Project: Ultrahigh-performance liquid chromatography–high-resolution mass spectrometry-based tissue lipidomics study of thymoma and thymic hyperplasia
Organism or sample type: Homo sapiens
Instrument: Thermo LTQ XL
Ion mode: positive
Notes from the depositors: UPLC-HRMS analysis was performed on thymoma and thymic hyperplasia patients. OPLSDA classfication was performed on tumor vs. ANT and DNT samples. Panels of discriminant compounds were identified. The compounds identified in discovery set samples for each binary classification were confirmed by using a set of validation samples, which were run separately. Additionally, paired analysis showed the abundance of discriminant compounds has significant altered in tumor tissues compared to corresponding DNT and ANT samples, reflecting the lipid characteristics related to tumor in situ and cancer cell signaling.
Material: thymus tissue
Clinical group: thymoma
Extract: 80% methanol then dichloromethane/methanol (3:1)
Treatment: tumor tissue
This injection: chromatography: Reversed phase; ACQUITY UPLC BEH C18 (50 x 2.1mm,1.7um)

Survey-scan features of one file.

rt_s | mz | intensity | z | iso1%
1046 | 921.783 | 5.2e3 | 1 | 62
1046 | 778.762 | 4.2e3 | - | -
1047 | 857.754 | 1.7e4 | 1 | 57
1047 | 873.728 | 4.8e3 | - | -
1048 | 835.793 | 6.1e3 | - | -
1049 | 852.837 | 5.3e3 | - | -
1049 | 984.891 | 6.2e3 | - | -
1050 | 103.429 | 2.9e4 | - | -
1050 | 103.540 | 1.8e4 | - | -
1050 | 904.786 | 1.6e4 | 1 | 62
1050 | 935.798 | 4.9e3 | - | -
1051 | 196.820 | 1.2e4 | - | -
1051 | 905.767 | 8.7e3 | - | -
1051 | 103.876 | 8.4e3 | - | -
1052 | 909.784 | 6.1e4 | 1 | 57
1052 | 103.764 | 4.9e4 | - | -
1052 | 905.880 | 1.7e4 | 1 | 52
1052 | 879.848 | 1.5e4 | - | -
1052 | 226.211 | 8.5e3 | 2 | 29
1052 | 965.837 | 5.2e3 | - | -
1052 | 219.707 | 4.7e3 | - | -
1052 | 948.856 | 4.4e3 | - | -
1052 | 989.929 | 4.1e3 | - | -
1053 | 883.770 | 3.2e4 | 1 | 47
1053 | 100.873 | 2.9e4 | - | -
1053 | 925.758 | 1.7e4 | 1 | 67
1053 | 196.818 | 1.4e4 | - | -
1053 | 906.813 | 1.1e4 | - | -
1053 | 899.744 | 9.8e3 | 1 | 63
1053 | 429.262 | 5.9e3 | - | -
1054 | 878.881 | 6.1e3 | - | -
1055 | 861.808 | 5.7e3 | - | -
1056 | 786.767 | 2.6e4 | 1 | 46
1057 | 760.751 | 9.7e3 | 1 | 64
1057 | 897.786 | 5.0e3 | - | -
1058 | 866.815 | 4.8e4 | 1 | 63
1058 | 946.876 | 4.0e4 | 1 | 71
1058 | 944.860 | 1.0e4 | - | -
1058 | 888.836 | 6.5e3 | 1 | 54
1058 | 864.837 | 4.3e3 | - | -
1059 | 924.800 | 5.4e3 | - | -
1060 | 836.805 | 1.0e4 | 1 | 43
1060 | 862.820 | 8.4e3 | 1 | 69
1061 | 911.870 | 6.1e3 | - | -
1062 | 100.986 | 1.1e4 | - | -
1062 | 885.786 | 9.6e3 | - | -
1063 | 806.792 | 6.3e3 | 1 | 47
1064 | 198.701 | 5.4e3 | - | -
1066 | 960.893 | 5.0e4 | 1 | 66
1066 | 986.908 | 1.0e4 | 1 | 64
1066 | 103.653 | 8.6e3 | - | -
1066 | 925.938 | 4.8e3 | - | -
1066 | 937.817 | 4.2e3 | - | -
1069 | 100.762 | 4.0e4 | - | -
1069 | 100.874 | 2.3e4 | - | -
1069 | 103.877 | 1.7e4 | - | -
1069 | 911.799 | 1.4e4 | 1 | 60
1069 | 103.988 | 6.6e3 | - | -
1069 | 927.774 | 5.1e3 | 1 | 67
1069 | 158.081 | 4.6e3 | - | -
1073 | 116.143 | 7.6e4 | - | -
1074 | 814.798 | 4.8e3 | 1 | 56
